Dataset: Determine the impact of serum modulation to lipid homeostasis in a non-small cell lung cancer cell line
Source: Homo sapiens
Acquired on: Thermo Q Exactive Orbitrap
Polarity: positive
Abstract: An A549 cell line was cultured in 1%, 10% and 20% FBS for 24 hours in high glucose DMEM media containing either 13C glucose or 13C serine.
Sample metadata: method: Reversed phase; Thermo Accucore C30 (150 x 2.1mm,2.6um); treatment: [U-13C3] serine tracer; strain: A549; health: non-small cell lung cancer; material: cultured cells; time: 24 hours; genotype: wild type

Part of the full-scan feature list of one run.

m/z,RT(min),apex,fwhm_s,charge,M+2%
537.488,24.23,1.1e5,7,-,-
760.462,24.23,9.7e4,17,-,-
921.730,24.24,3.7e5,9,1,-
906.791,24.24,1.5e5,6,-,-
357.066,24.24,1.1e5,33,-,-
450.232,24.24,1.0e5,20,-,-
542.390,24.24,9.3e4,16,-,-
1081.897,24.25,2.9e5,8,1,-
896.852,24.25,2.3e5,6,-,-
908.806,24.25,1.3e5,11,-,-
1314.314,24.25,9.7e4,12,-,-
866.811,24.26,8.2e5,6,-,-
594.550,24.26,5.3e5,6,1,-
716.437,24.26,9.2e4,9,-,-
888.747,24.27,5.3e5,6,1,18
816.712,24.27,1.5e5,7,-,-
943.770,24.27,1.1e5,9,-,-
219.195,24.27,1.0e5,16,-,-
357.146,24.27,9.1e4,18,-,-
251.149,24.27,9.1e4,16,-,-
895.762,24.28,1.0e5,4,-,-
716.618,24.29,4.3e5,7,1,-
807.764,24.29,1.0e5,10,-,-
721.576,24.30,1.0e5,9,-,-
688.201,24.31,1.3e5,7,-,-
754.728,24.32,2.1e5,7,1,-
1042.878,24.34,9.3e4,6,-,-
945.788,24.36,1.9e5,9,1,-
1317.860,24.36,1.5e5,8,-,-
1313.362,24.36,1.2e5,5,2,-
1009.818,24.39,3.2e5,13,1,-
1317.360,24.39,2.4e5,8,-,-
287.200,24.39,1.2e5,41,-,-
1025.792,24.40,1.2e5,7,-,-
551.483,24.40,1.0e5,12,-,-
983.802,24.41,6.9e5,14,1,28
919.772,24.41,3.0e5,8,1,29
935.745,24.41,1.1e5,6,-,-
1206.332,24.42,9.7e4,14,-,-
829.725,24.42,9.3e4,5,-,-
